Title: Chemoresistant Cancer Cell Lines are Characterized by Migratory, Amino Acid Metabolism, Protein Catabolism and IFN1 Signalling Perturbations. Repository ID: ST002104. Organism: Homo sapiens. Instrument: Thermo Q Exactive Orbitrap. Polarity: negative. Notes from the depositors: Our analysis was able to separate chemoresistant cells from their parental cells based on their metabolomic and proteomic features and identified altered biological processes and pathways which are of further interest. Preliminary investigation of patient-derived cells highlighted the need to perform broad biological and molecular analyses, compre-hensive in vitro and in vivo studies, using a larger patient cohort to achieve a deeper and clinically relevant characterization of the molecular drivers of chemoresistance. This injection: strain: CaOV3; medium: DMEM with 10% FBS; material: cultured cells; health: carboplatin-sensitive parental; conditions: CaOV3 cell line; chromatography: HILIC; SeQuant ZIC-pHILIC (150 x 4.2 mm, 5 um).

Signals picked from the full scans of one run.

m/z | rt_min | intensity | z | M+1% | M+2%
390.6993 | 27.05 | 1.0e6 | - | - | -
307.7606 | 27.05 | 9.6e5 | - | - | -
396.6929 | 27.05 | 8.1e5 | - | - | -
481.6297 | 27.05 | 7.1e5 | - | - | -
121.0293 | 27.05 | 5.3e5 | - | - | -
276.9310 | 27.06 | 1.9e6 | - | - | -
174.9466 | 27.06 | 1.7e6 | - | - | -
328.9242 | 27.06 | 1.3e6 | - | - | -
258.9205 | 27.06 | 1.2e6 | - | - | -
336.8977 | 27.06 | 1.1e6 | 1 | 22 | -
406.9012 | 27.06 | 9.9e5 | 1 | 21 | -
483.6275 | 27.06 | 7.6e5 | - | - | -
185.1543 | 27.06 | 7.2e5 | 1 | 11 | -
130.9309 | 27.08 | 2.0e6 | - | - | -
95.9799 | 27.08 | 1.7e6 | 1 | 13 | -
250.9471 | 27.08 | 1.7e6 | - | - | -
383.7316 | 27.08 | 1.5e6 | - | - | -
138.9872 | 27.08 | 1.2e6 | - | - | -
198.9540 | 27.08 | 1.2e6 | - | - | -
132.9291 | 27.08 | 8.7e5 | - | - | -
172.9698 | 27.10 | 1.7e6 | - | - | -
278.9193 | 27.10 | 6.0e5 | - | - | -
368.9868 | 27.10 | 5.6e5 | - | - | -
152.5343 | 27.11 | 1.8e6 | - | - | -
197.0006 | 27.11 | 1.3e6 | 2 | 18 | -
194.9460 | 27.11 | 1.1e6 | - | - | -
197.9996 | 27.11 | 7.3e5 | 2 | 15 | -
94.9927 | 27.13 | 2.7e6 | - | - | -
308.0568 | 27.13 | 1.4e6 | - | - | -
366.9895 | 27.13 | 9.9e5 | - | - | -
183.4956 | 27.14 | 1.2e6 | 2 | 15 | -
191.0193 | 27.14 | 1.1e6 | - | - | -
106.0408 | 27.14 | 7.7e5 | - | - | -
168.0498 | 27.14 | 6.4e5 | - | - | -
156.9484 | 27.16 | 6.0e5 | - | - | -
120.9720 | 27.17 | 5.9e5 | - | - | -
367.9971 | 27.22 | 1.1e6 | - | - | -
220.1463 | 27.22 | 6.1e5 | - | - | -
549.3047 | 27.23 | 1.4e6 | 1 | 39 | -
104.9998 | 27.25 | 1.0e6 | - | - | -
490.8732 | 27.28 | 5.3e5 | - | - | -
189.1312 | 27.29 | 1.1e6 | - | - | -
292.8011 | 27.31 | 4.2e6 | 1 | 6 | -
207.8649 | 27.31 | 2.8e6 | 1 | 5 | -
296.7973 | 27.31 | 2.5e6 | - | - | -
381.7336 | 27.31 | 9.2e5 | - | - | -
217.0000 | 27.31 | 7.2e5 | - | - | -
472.6641 | 27.31 | 5.4e5 | - | - | -
217.9964 | 27.32 | 3.3e6 | - | - | -
385.7299 | 27.32 | 1.3e6 | - | - | -
182.0091 | 27.32 | 1.2e6 | - | - | -
131.0132 | 27.32 | 1.1e6 | - | - | -
130.0169 | 27.32 | 8.6e5 | - | - | -
269.2118 | 27.32 | 8.1e5 | - | - | -
218.9928 | 27.34 | 3.8e6 | - | - | -
137.0241 | 27.35 | 6.7e5 | - | - | -
292.1913 | 27.37 | 1.0e6 | - | - | -
492.8700 | 27.37 | 5.5e5 | - | - | -
235.1209 | 27.38 | 1.3e6 | - | - | -
286.2381 | 27.38 | 1.0e6 | 1 | 19 | -
288.1556 | 27.38 | 9.1e5 | - | - | -
235.1699 | 27.40 | 1.8e6 | 1 | 18 | -
221.1544 | 27.40 | 1.5e6 | - | - | -
287.1606 | 27.40 | 5.9e5 | - | - | -
381.2024 | 27.41 | 2.2e6 | 1 | 27 | -
286.1767 | 27.41 | 1.2e6 | - | - | -
237.1240 | 27.44 | 1.5e6 | - | - | -
775.4724 | 27.44 | 9.2e5 | - | - | -
196.8664 | 27.44 | 7.7e5 | - | - | -
167.0576 | 27.44 | 7.1e5 | - | - | -
271.2275 | 27.44 | 6.7e5 | - | - | -
453.3337 | 27.46 | 1.9e6 | 1 | 13 | -
151.0397 | 27.46 | 8.4e5 | - | - | -
250.1442 | 27.46 | 7.3e5 | - | - | -
718.4853 | 27.46 | 5.8e5 | - | - | -
160.0764 | 27.46 | 5.8e5 | - | - | -
284.2672 | 27.47 | 1.7e6 | 1 | 14 | -
279.2323 | 27.47 | 6.4e5 | - | - | -
289.2185 | 27.47 | 5.9e5 | - | - | -
512.3440 | 27.51 | 1.2e6 | - | - | -
281.2481 | 27.51 | 1.0e6 | - | - | -
299.2584 | 27.51 | 5.6e5 | - | - | -
241.2169 | 27.52 | 4.9e6 | 1 | 19 | -
269.2481 | 27.52 | 1.8e6 | 1 | 24 | -
297.2429 | 27.52 | 1.0e6 | 1 | 21 | -
353.1994 | 27.54 | 1.9e6 | - | - | -
267.2324 | 27.54 | 6.8e5 | - | - | -
738.5117 | 27.54 | 5.6e5 | - | - | -
265.1473 | 27.55 | 5.0e6 | 1 | 16 | -
489.3019 | 27.55 | 4.4e6 | - | - | -
261.1370 | 27.55 | 3.4e6 | - | - | -
309.1734 | 27.55 | 2.8e6 | 1 | 17 | -
213.1856 | 27.55 | 2.0e6 | 1 | 17 | -
717.4827 | 27.55 | 1.3e6 | - | - | -
441.2518 | 27.55 | 8.2e5 | - | - | -
225.1839 | 27.55 | 6.1e5 | - | - | -
253.2168 | 27.57 | 6.0e5 | - | - | -
221.8616 | 27.58 | 1.1e6 | - | - | -
194.8682 | 27.58 | 8.2e5 | - | - | -
257.2388 | 27.58 | 6.1e5 | - | - | -
